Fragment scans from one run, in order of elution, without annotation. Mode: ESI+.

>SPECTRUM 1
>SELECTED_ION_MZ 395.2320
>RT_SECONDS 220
#M/Z,rel_int
105.035,662
149.061,342
160.114,314
197.015,342
204.045,363
215.025,519
267.060,344
272.155,999
285.069,483
393.201,410
$$$$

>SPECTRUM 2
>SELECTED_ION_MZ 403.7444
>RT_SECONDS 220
#M/Z,rel_int
105.035,999
149.062,690
192.094,432
197.014,512
206.121,499
215.025,623
230.074,428
233.079,460
267.056,559
285.067,720
$$$$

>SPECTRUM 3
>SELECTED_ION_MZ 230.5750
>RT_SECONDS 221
#M/Z,rel_int
77.041,101
95.051,133
105.036,999
106.039,105
149.062,437
160.994,219
179.005,434
197.015,727
215.026,974
216.029,83
$$$$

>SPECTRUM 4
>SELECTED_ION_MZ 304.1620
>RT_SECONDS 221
#M/Z,rel_int
87.028,189
109.103,143
115.024,92
137.100,69
154.125,999
155.129,66
172.136,477
181.053,70
258.156,84
304.162,130
$$$$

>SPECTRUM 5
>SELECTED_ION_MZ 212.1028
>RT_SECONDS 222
#M/Z,rel_int
77.041,66
95.051,106
105.036,999
106.039,111
149.062,525
150.066,74
$$$$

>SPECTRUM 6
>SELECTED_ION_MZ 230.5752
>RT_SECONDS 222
#M/Z,rel_int
77.041,102
95.051,114
105.036,999
106.039,96
149.062,452
160.994,207
179.005,407
197.015,716
215.026,909
216.029,80
$$$$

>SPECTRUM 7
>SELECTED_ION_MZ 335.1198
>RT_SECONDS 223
#M/Z,rel_int
105.036,888
149.062,192
163.031,221
179.004,255
197.015,431
207.057,147
215.026,585
230.074,999
267.058,384
285.069,505
$$$$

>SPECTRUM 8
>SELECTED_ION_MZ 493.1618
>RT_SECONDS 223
#M/Z,rel_int
181.052,999
182.056,110
185.084,150
197.015,101
215.026,168
224.056,92
267.058,200
285.069,274
388.117,206
403.097,75
$$$$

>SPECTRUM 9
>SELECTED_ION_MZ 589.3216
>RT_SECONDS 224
#M/Z,rel_int
89.062,40
133.088,48
181.052,56
393.215,35
564.299,39
586.312,639
586.814,374
587.315,165
587.816,44
589.321,999
$$$$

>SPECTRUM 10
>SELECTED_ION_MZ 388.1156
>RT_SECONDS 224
#M/Z,rel_int
105.035,504
149.064,341
179.003,369
181.052,999
197.015,426
215.026,728
218.096,414
267.057,433
285.069,349
386.200,319
$$$$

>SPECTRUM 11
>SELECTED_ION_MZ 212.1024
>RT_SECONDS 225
#M/Z,rel_int
77.041,70
95.051,116
105.036,999
106.039,105
149.062,459
150.066,65
$$$$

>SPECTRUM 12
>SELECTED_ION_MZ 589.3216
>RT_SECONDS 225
#M/Z,rel_int
89.062,71
133.087,94
349.187,51
393.214,50
437.242,51
586.312,576
586.814,337
587.315,153
587.814,43
589.320,999
$$$$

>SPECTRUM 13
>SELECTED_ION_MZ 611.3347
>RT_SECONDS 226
#M/Z,rel_int
89.062,38
133.088,49
305.160,31
393.214,32
437.241,34
608.325,561
608.827,343
609.329,179
609.828,46
611.334,999
$$$$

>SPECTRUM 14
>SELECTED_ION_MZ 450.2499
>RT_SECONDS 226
#M/Z,rel_int
89.062,133
133.089,156
180.105,246
181.051,107
301.098,131
328.182,466
447.241,308
447.744,150
448.241,135
450.251,999
$$$$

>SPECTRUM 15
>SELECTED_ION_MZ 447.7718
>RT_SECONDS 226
#M/Z,rel_int
89.062,821
133.088,847
151.039,395
180.103,587
233.082,999
267.127,441
301.100,517
328.183,696
445.246,733
446.258,464
$$$$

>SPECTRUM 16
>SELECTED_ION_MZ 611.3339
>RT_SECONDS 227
#M/Z,rel_int
89.062,49
133.088,53
349.187,38
393.215,42
437.242,46
608.325,536
608.827,311
609.327,149
609.829,39
611.334,999
$$$$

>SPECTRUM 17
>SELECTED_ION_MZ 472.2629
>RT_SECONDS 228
#M/Z,rel_int
89.062,83
133.089,92
233.080,58
344.175,92
345.181,183
347.177,64
469.255,280
469.757,152
470.258,95
472.264,999
$$$$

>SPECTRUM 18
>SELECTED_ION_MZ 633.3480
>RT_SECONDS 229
#M/Z,rel_int
89.062,33
133.088,38
393.213,23
437.242,25
481.268,27
630.338,439
630.840,271
631.342,136
631.844,35
633.347,999
$$$$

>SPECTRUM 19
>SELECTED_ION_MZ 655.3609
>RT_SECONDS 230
#M/Z,rel_int
89.062,26
133.088,40
393.215,19
437.241,20
481.267,22
652.352,412
652.854,271
653.355,136
653.857,37
655.362,999
$$$$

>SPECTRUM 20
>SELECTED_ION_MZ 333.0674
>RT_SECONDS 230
#M/Z,rel_int
105.036,196
109.103,192
149.062,541
209.074,169
215.025,115
229.136,316
243.116,264
257.132,999
285.127,529
333.067,242
$$$$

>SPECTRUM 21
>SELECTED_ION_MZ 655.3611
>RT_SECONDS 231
#M/Z,rel_int
89.062,26
133.088,31
349.189,18
393.213,20
437.242,22
652.352,372
652.854,227
653.355,116
653.856,35
655.361,999
$$$$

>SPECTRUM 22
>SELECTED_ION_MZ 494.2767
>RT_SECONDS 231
#M/Z,rel_int
89.062,49
133.088,63
144.079,32
177.115,31
181.053,26
267.160,30
491.269,153
491.771,90
492.271,89
494.278,999
$$$$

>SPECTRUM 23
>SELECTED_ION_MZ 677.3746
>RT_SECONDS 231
#M/Z,rel_int
89.062,29
133.088,43
349.190,22
365.144,28
367.214,31
674.366,340
674.868,220
675.369,109
675.870,38
677.375,999
$$$$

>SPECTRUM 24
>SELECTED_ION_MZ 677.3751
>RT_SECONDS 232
#M/Z,rel_int
89.062,26
133.088,36
365.143,17
430.204,18
481.268,18
674.365,330
674.868,212
675.368,111
675.868,35
677.374,999
$$$$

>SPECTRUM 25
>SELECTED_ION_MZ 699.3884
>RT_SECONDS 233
#M/Z,rel_int
89.062,36
133.088,49
393.213,25
437.242,28
481.267,23
696.379,325
696.881,226
697.383,119
697.880,43
699.388,999
$$$$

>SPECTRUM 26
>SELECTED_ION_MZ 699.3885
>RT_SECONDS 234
#M/Z,rel_int
89.062,27
133.088,51
393.215,27
437.242,32
481.269,30
696.380,356
696.881,260
697.382,131
697.884,41
699.388,999
$$$$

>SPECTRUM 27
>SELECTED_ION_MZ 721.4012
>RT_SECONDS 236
#M/Z,rel_int
89.062,36
133.088,61
437.243,33
481.267,33
525.294,27
718.393,310
718.894,239
719.395,117
719.897,41
721.402,999
$$$$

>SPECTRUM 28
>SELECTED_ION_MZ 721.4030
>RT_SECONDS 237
#M/Z,rel_int
89.062,38
133.088,51
437.241,31
481.267,40
525.294,32
718.392,314
718.895,224
719.397,101
719.897,36
721.401,999
$$$$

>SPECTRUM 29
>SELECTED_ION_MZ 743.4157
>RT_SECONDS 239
#M/Z,rel_int
89.062,36
133.088,62
437.242,36
481.268,36
525.296,32
569.324,31
740.408,272
740.910,176
741.409,88
743.416,999
$$$$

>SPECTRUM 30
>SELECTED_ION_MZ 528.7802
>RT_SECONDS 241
#M/Z,rel_int
161.135,41
402.257,37
416.357,52
457.212,87
457.714,40
519.775,94
520.275,84
520.777,37
526.322,38
528.781,999
$$$$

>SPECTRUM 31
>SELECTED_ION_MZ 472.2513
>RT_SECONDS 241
#M/Z,rel_int
124.078,53
168.068,76
180.105,999
181.108,107
249.151,41
303.175,168
304.179,36
347.166,180
348.170,43
469.316,71
$$$$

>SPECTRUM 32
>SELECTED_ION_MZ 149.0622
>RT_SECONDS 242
#M/Z,rel_int
77.042,270
91.059,50
95.052,319
105.037,999
106.039,57
149.062,153
$$$$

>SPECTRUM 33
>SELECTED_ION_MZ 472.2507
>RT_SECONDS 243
#M/Z,rel_int
124.078,67
140.110,38
168.068,74
180.105,999
181.108,125
303.174,175
347.165,232
348.168,54
469.214,50
469.289,67
$$$$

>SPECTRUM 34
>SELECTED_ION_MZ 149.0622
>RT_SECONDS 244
#M/Z,rel_int
77.041,263
91.058,55
95.052,286
105.037,999
106.043,74
117.073,38
149.062,187
$$$$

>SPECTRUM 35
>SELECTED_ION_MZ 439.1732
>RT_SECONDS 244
#M/Z,rel_int
112.114,36
140.110,999
141.113,95
233.082,22
373.158,39
391.169,129
392.173,30
393.168,36
436.245,26
437.258,150
$$$$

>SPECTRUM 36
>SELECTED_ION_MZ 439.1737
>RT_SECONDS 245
#M/Z,rel_int
112.113,36
140.110,999
141.113,95
233.081,35
331.149,21
373.158,32
391.170,111
393.166,44
436.246,49
437.258,280
$$$$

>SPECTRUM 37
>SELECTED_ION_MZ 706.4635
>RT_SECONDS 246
#M/Z,rel_int
180.105,53
277.126,25
351.216,30
363.184,24
365.199,24
391.179,30
391.215,101
393.197,24
407.209,31
706.463,999
$$$$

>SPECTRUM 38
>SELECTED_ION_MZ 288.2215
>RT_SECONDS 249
#M/Z,rel_int
85.031,999
107.052,58
107.087,33
127.115,34
144.104,111
163.114,49
215.027,40
227.129,37
229.146,128
288.222,173
$$$$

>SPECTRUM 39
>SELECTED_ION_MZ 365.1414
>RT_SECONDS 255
#M/Z,rel_int
121.068,593
181.051,265
192.106,218
267.160,257
349.205,342
349.252,358
362.273,247
363.184,999
363.220,869
365.142,968
$$$$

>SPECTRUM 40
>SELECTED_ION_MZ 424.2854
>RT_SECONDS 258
#M/Z,rel_int
114.068,999
139.114,176
151.114,169
209.081,227
275.205,259
293.215,979
300.188,230
311.227,218
421.225,257
422.230,200
$$$$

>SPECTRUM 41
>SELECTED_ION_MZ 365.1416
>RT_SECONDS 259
#M/Z,rel_int
180.104,999
209.120,251
307.192,190
308.228,257
349.203,429
362.271,215
363.185,963
363.220,993
363.274,301
365.143,751
$$$$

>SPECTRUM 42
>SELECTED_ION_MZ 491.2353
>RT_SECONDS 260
#M/Z,rel_int
348.138,51
366.150,999
367.153,255
368.155,36
489.253,33
$$$$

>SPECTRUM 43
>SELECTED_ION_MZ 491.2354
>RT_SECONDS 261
#M/Z,rel_int
180.106,22
348.138,54
366.150,999
367.152,244
368.155,28
489.253,59
489.306,34
$$$$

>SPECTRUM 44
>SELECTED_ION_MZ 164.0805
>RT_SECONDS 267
#M/Z,rel_int
77.041,231
84.960,31
95.051,332
96.054,26
105.037,999
106.040,102
119.003,23
141.026,21
$$$$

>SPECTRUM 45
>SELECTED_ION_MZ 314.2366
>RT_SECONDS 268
#M/Z,rel_int
85.031,999
105.036,281
144.103,115
149.062,715
150.065,97
153.130,126
157.051,202
212.205,132
255.162,244
314.235,204
$$$$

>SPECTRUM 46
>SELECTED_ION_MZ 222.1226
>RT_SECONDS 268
#M/Z,rel_int
91.056,79
94.068,72
105.038,90
118.069,95
119.075,113
120.081,86
121.093,67
134.099,999
145.092,107
146.100,130
$$$$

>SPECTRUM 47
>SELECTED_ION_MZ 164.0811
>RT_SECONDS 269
#M/Z,rel_int
77.041,198
95.051,262
96.055,21
105.037,999
106.041,78
$$$$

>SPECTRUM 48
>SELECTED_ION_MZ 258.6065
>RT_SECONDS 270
#M/Z,rel_int
95.051,66
105.036,932
106.039,70
160.993,220
163.077,294
179.004,427
197.015,737
215.025,999
216.029,75
229.041,67
$$$$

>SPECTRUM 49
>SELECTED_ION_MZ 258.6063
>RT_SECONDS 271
#M/Z,rel_int
105.036,929
106.039,86
160.993,208
163.077,279
179.004,411
197.015,720
198.018,65
211.031,70
215.025,999
216.029,102
$$$$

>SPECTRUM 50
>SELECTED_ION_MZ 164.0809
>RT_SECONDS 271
#M/Z,rel_int
77.041,211
95.051,257
96.054,24
105.037,999
106.039,99
$$$$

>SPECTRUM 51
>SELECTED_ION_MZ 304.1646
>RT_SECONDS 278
#M/Z,rel_int
105.035,368
160.994,171
179.004,445
191.062,187
197.014,734
215.025,999
231.094,299
247.087,261
269.109,677
287.119,706
$$$$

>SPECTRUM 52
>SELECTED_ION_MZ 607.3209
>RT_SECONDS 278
#M/Z,rel_int
166.088,144
180.104,101
269.109,70
287.120,96
351.188,111
369.199,377
370.202,91
387.210,999
388.213,234
607.324,82
$$$$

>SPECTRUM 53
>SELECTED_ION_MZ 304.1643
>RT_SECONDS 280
#M/Z,rel_int
105.034,452
179.003,415
180.102,238
197.014,824
215.025,999
229.078,253
231.093,387
247.088,353
269.109,649
287.120,768
$$$$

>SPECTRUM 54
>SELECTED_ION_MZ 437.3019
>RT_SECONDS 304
#M/Z,rel_int
123.056,173
141.067,160
385.313,21
419.292,33
434.265,26
435.273,999
437.302,314
$$$$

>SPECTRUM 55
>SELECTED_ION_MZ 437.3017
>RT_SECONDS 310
#M/Z,rel_int
123.056,130
141.067,127
245.077,22
417.265,26
419.292,31
434.260,25
434.328,83
435.273,999
435.327,38
437.300,250
$$$$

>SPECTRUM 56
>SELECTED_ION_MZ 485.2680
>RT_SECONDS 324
#M/Z,rel_int
103.040,24
162.113,999
163.116,101
180.102,20
324.163,51
342.172,29
426.194,119
427.198,31
$$$$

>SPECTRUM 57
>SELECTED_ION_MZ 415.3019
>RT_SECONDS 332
#M/Z,rel_int
85.028,20
109.101,20
145.101,19
245.072,17
353.199,24
371.211,40
381.312,25
413.236,27
413.287,128
415.303,999
$$$$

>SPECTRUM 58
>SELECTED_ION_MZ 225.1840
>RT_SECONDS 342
#M/Z,rel_int
79.057,85
99.045,195
105.038,80
107.084,92
133.099,104
134.096,104
149.023,292
176.980,190
221.069,94
225.184,999
$$$$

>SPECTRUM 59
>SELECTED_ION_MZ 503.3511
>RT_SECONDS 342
#M/Z,rel_int
125.095,17
261.108,45
262.111,21
267.158,19
317.172,208
318.176,43
500.352,16
501.284,105
501.335,362
503.353,999
$$$$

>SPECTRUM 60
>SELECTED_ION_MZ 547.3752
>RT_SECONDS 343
#M/Z,rel_int
180.102,19
189.112,19
233.078,25
261.109,47
335.217,16
337.104,153
338.109,31
544.330,26
545.359,360
547.375,999
$$$$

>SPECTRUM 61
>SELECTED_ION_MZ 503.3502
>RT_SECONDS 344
#M/Z,rel_int
119.086,36
149.058,24
261.107,56
317.170,231
318.175,29
500.311,24
500.345,27
501.285,122
501.335,472
503.352,999
$$$$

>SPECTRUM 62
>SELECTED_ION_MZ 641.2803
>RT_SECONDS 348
#M/Z,rel_int
227.126,587
245.068,125
263.079,287
415.162,120
453.176,826
454.180,191
471.187,385
472.192,118
639.338,126
641.280,999
$$$$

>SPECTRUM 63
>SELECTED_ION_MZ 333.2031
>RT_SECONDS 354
#M/Z,rel_int
95.085,139
105.034,266
109.101,99
119.085,96
149.059,898
150.062,133
229.073,192
247.082,298
331.186,999
333.201,798
$$$$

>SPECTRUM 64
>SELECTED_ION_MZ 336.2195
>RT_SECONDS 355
#M/Z,rel_int
105.033,962
106.037,133
149.059,999
150.062,164
160.990,147
179.000,365
197.010,606
215.021,804
267.052,129
285.062,172
$$$$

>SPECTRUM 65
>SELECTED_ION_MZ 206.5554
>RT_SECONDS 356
#M/Z,rel_int
77.039,129
95.048,189
105.034,999
106.036,70
117.001,74
160.990,183
179.000,441
196.969,37
197.010,838
198.014,41
$$$$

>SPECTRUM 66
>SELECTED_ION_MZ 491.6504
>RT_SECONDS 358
#M/Z,rel_int
105.033,447
149.059,667
215.021,101
285.062,88
334.093,999
335.096,138
371.077,150
389.086,92
475.102,350
476.105,99
$$$$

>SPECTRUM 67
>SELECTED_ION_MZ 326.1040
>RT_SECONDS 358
#M/Z,rel_int
95.049,52
105.033,825
106.037,76
149.058,999
150.062,106
181.033,56
199.043,137
207.049,45
225.059,101
303.067,41
$$$$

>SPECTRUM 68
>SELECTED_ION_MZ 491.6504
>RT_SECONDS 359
#M/Z,rel_int
105.033,424
149.059,647
215.021,100
285.062,86
334.093,999
335.096,138
371.076,147
389.087,93
475.101,348
476.105,100
$$$$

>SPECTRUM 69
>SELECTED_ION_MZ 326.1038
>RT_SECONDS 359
#M/Z,rel_int
95.049,42
105.033,766
106.036,67
149.059,999
150.062,91
181.032,55
199.044,144
207.048,42
225.060,93
303.067,69
$$$$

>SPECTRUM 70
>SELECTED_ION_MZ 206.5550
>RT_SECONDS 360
#M/Z,rel_int
77.038,178
95.049,139
105.033,999
106.036,82
117.001,57
160.989,192
165.994,55
179.000,395
197.010,882
198.011,61
$$$$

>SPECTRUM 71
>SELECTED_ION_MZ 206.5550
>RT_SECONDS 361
#M/Z,rel_int
77.039,79
95.049,246
105.034,951
106.035,63
117.000,65
160.990,245
165.991,55
179.000,607
180.005,76
197.011,999
$$$$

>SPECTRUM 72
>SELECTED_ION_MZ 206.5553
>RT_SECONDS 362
#M/Z,rel_int
77.040,159
95.048,164
105.033,999
106.046,54
116.999,84
160.991,215
165.992,36
179.000,516
197.010,902
198.015,40
$$$$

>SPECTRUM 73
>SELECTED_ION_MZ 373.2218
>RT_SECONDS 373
#M/Z,rel_int
85.029,167
105.032,110
109.100,103
149.058,262
215.058,64
247.084,95
311.187,59
371.179,193
371.274,999
373.224,223
$$$$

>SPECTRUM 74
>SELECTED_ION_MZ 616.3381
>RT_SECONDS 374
#M/Z,rel_int
140.069,78
152.069,150
188.090,430
206.100,114
220.035,93
313.270,999
314.274,225
514.288,114
532.297,351
533.301,110
$$$$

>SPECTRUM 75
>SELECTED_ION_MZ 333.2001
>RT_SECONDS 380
#M/Z,rel_int
81.071,78
105.033,344
106.036,80
149.058,999
150.062,134
197.008,80
215.022,57
247.089,59
331.184,474
333.198,433
$$$$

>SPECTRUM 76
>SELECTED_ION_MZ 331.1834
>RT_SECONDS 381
#M/Z,rel_int
105.033,351
119.048,358
135.042,44
149.058,999
150.062,110
163.073,408
193.121,47
311.184,72
329.195,55
331.184,289
$$$$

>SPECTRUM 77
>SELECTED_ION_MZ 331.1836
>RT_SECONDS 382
#M/Z,rel_int
105.032,350
109.101,96
119.049,156
149.057,912
150.062,116
163.074,176
193.119,118
311.182,176
329.197,135
331.184,999
$$$$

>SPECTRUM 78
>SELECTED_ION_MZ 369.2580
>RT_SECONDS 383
#M/Z,rel_int
93.069,286
95.085,310
119.085,329
125.094,270
133.100,395
147.114,330
151.109,999
165.125,343
277.214,543
369.254,505
$$$$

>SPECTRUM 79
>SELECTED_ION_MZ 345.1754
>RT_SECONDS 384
#M/Z,rel_int
95.084,45
98.975,47
105.033,260
116.985,44
163.074,146
164.076,34
215.041,65
233.051,129
289.114,461
345.176,999
$$$$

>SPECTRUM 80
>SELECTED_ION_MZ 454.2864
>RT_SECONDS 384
#M/Z,rel_int
98.984,42
155.008,65
173.018,37
239.231,41
282.274,186
313.270,999
314.274,264
405.157,69
451.223,64
451.292,38
$$$$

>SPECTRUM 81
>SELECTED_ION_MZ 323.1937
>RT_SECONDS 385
#M/Z,rel_int
95.084,26
109.003,118
136.998,999
138.000,32
155.009,156
197.009,27
211.069,35
215.020,44
223.071,31
321.201,27
$$$$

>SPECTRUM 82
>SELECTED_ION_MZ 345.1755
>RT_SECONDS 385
#M/Z,rel_int
95.085,48
105.032,399
163.073,174
215.042,66
233.052,153
289.113,384
290.117,43
298.305,45
343.181,39
345.175,999
$$$$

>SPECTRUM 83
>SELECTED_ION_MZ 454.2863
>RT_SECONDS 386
#M/Z,rel_int
98.983,30
109.100,32
155.009,62
173.017,29
282.276,166
283.277,47
313.269,999
314.272,225
451.259,36
452.271,29
$$$$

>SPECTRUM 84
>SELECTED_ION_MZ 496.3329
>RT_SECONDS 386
#M/Z,rel_int
86.096,40
104.106,235
124.999,64
184.071,999
185.074,66
258.106,30
313.269,46
478.322,51
496.333,218
$$$$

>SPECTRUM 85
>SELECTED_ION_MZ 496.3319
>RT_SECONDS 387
#M/Z,rel_int
86.096,36
104.106,244
124.998,64
184.071,999
185.074,60
258.107,34
313.269,46
478.323,49
493.307,21
496.333,195
$$$$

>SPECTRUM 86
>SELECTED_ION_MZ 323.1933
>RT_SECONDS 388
#M/Z,rel_int
95.084,50
98.982,130
109.003,145
110.983,64
136.998,999
138.978,210
155.008,96
156.987,248
197.009,47
215.018,57
$$$$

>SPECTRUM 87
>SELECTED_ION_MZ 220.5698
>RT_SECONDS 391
#M/Z,rel_int
77.039,99
95.049,156
105.033,611
117.002,52
160.991,126
178.999,347
197.009,603
198.012,52
215.020,999
216.022,81
$$$$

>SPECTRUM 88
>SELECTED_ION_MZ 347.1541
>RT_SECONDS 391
#M/Z,rel_int
105.033,999
106.036,286
163.073,365
164.077,367
165.081,109
197.009,155
215.021,301
235.030,238
291.092,248
347.153,182
$$$$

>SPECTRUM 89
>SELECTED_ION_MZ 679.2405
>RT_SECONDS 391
#M/Z,rel_int
335.186,30
335.213,45
337.099,999
337.230,46
338.103,214
339.105,27
365.130,733
366.133,177
367.136,24
$$$$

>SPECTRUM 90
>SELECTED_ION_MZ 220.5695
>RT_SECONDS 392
#M/Z,rel_int
77.038,96
95.049,138
105.034,745
106.033,59
150.981,67
160.989,231
178.999,397
197.010,691
215.020,999
216.023,67
$$$$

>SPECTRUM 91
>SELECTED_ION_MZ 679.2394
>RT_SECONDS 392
#M/Z,rel_int
335.183,25
335.214,45
337.099,999
337.230,31
338.102,210
339.105,25
365.130,702
366.134,150
367.135,20
677.423,20
$$$$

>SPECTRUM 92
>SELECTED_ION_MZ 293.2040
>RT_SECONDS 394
#M/Z,rel_int
95.049,52
105.032,92
109.064,42
151.108,51
160.990,110
179.000,405
197.009,503
215.020,999
216.025,52
245.068,69
$$$$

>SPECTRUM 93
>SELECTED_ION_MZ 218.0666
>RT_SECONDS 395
#M/Z,rel_int
77.038,54
95.048,157
105.033,597
160.990,147
178.998,327
182.106,48
189.042,50
197.010,620
215.019,999
216.025,51
$$$$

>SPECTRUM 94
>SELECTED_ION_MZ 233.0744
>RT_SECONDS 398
#M/Z,rel_int
77.038,71
95.046,75
105.032,634
106.037,90
160.989,233
178.998,420
197.009,788
198.014,79
215.019,999
216.022,121
$$$$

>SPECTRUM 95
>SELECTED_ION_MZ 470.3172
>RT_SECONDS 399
#M/Z,rel_int
85.028,999
105.033,137
119.084,134
131.083,141
133.099,137
144.100,255
145.099,153
183.062,147
411.246,173
470.320,735
$$$$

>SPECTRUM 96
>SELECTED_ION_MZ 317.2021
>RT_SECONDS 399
#M/Z,rel_int
105.032,346
106.036,45
149.058,999
150.061,80
268.297,40
298.306,62
317.203,21
$$$$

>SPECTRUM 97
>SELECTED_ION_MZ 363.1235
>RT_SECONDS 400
#M/Z,rel_int
95.048,36
105.032,999
106.035,111
160.988,47
163.073,448
164.076,136
178.998,110
197.009,194
215.019,267
243.094,87
$$$$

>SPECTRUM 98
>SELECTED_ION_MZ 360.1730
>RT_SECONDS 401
#M/Z,rel_int
95.048,21
105.032,999
106.036,76
160.989,40
163.073,858
164.076,69
178.998,79
197.008,135
215.019,209
$$$$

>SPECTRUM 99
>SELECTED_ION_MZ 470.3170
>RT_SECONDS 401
#M/Z,rel_int
85.027,999
95.084,201
105.032,533
131.084,250
144.099,205
163.072,418
215.019,285
399.105,268
427.100,338
470.317,830
$$$$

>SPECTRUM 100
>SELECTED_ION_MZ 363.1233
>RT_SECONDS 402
#M/Z,rel_int
95.048,42
105.032,999
106.035,123
160.989,56
163.072,438
164.076,119
178.998,117
197.008,203
215.018,270
243.094,95
$$$$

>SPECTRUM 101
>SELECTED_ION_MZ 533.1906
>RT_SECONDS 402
#M/Z,rel_int
105.032,903
163.072,999
215.018,130
301.104,314
362.121,861
381.093,139
399.104,431
503.128,932
504.131,277
521.138,262
$$$$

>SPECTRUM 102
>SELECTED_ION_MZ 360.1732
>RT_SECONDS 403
#M/Z,rel_int
95.048,26
105.032,999
106.035,65
160.989,28
163.073,878
164.076,72
178.999,83
197.009,120
215.019,192
$$$$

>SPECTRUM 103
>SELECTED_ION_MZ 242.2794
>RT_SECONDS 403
#M/Z,rel_int
85.102,103
95.048,144
105.032,809
106.036,145
150.980,142
178.999,288
197.008,819
215.018,999
216.023,107
242.281,447
$$$$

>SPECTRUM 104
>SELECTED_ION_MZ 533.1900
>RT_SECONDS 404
#M/Z,rel_int
105.032,877
163.072,999
215.019,140
301.103,318
362.120,844
381.093,169
399.103,529
503.127,950
504.131,291
521.137,292
$$$$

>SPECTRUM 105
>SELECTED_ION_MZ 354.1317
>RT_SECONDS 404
#M/Z,rel_int
95.048,54
105.032,999
106.037,65
163.072,330
164.076,33
199.041,79
215.019,39
239.069,32
281.096,32
303.063,65
$$$$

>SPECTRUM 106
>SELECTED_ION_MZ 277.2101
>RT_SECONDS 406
#M/Z,rel_int
79.054,98
81.070,102
93.071,105
95.083,126
133.097,99
160.989,128
178.999,294
197.008,570
215.018,999
273.135,118
$$$$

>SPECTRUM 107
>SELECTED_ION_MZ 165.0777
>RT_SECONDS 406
#M/Z,rel_int
77.038,250
95.048,319
96.051,29
105.033,999
106.036,95
163.073,28
$$$$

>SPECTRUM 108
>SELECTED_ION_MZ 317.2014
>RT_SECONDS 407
#M/Z,rel_int
105.032,454
149.057,999
150.060,90
215.020,24
317.205,80
$$$$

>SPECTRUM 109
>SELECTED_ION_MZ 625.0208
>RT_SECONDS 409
#M/Z,rel_int
133.083,31
177.108,23
477.978,42
539.993,98
558.003,34
622.014,999
622.680,115
623.016,284
623.348,68
625.021,443
$$$$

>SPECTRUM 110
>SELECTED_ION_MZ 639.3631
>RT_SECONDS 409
#M/Z,rel_int
89.058,48
133.083,58
337.198,210
338.201,149
343.214,48
355.207,66
356.210,61
637.355,197
637.690,181
639.362,999
$$$$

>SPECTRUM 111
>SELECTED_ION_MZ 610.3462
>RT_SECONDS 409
#M/Z,rel_int
89.059,47
133.083,62
177.109,45
407.194,44
451.220,48
607.416,51
608.005,307
608.340,264
608.674,158
610.345,999
$$$$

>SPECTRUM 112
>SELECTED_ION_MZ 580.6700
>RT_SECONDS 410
#M/Z,rel_int
89.060,46
133.085,69
247.204,44
407.200,44
451.227,48
578.360,71
578.663,341
578.862,43
578.998,318
580.669,999
$$$$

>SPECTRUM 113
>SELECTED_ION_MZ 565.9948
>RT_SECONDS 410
#M/Z,rel_int
89.060,49
133.085,84
247.204,49
407.200,50
451.227,50
563.398,58
563.488,45
563.988,494
564.322,416
565.993,999
$$$$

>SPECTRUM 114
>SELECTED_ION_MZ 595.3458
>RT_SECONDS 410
#M/Z,rel_int
89.060,45
133.085,60
144.077,33
177.111,39
247.203,38
407.201,36
451.226,44
593.339,299
593.673,260
595.345,999
$$$$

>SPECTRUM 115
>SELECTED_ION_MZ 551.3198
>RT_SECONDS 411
#M/Z,rel_int
89.060,65
133.085,82
177.110,44
247.203,42
407.200,56
451.226,63
495.252,43
549.313,612
549.647,518
551.318,999
$$$$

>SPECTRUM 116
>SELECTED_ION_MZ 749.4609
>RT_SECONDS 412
#M/Z,rel_int
89.062,20
133.088,39
177.116,20
247.210,24
291.236,21
451.237,16
746.451,44
746.957,40
747.461,23
749.461,999
$$$$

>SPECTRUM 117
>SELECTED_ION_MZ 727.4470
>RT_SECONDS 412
#M/Z,rel_int
89.062,18
133.088,36
177.115,23
247.210,24
291.236,22
451.236,17
724.437,46
724.940,39
725.445,23
727.447,999
$$$$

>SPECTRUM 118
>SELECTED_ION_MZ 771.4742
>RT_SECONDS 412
#M/Z,rel_int
89.062,23
133.088,38
144.080,22
177.115,22
247.210,29
291.237,24
768.466,42
768.971,41
769.477,28
771.474,999
$$$$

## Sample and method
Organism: Homo sapiens
Acquired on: impact
Study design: Fecal metabolomics of children and adolescents with type 1 diabetes compared with healthy controls. Stool extracts were analysed by untargeted LC-MS/MS, with solvent, resuspension and no-injection blanks and standard mixes as controls.
This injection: method: C18 reverse phase, positive ESI, Bruker Maxis Impact; extract: methanol-water (1:1); material: feces; clinical group: healthy
Dataset: SEED Grants - - Fecal
Repository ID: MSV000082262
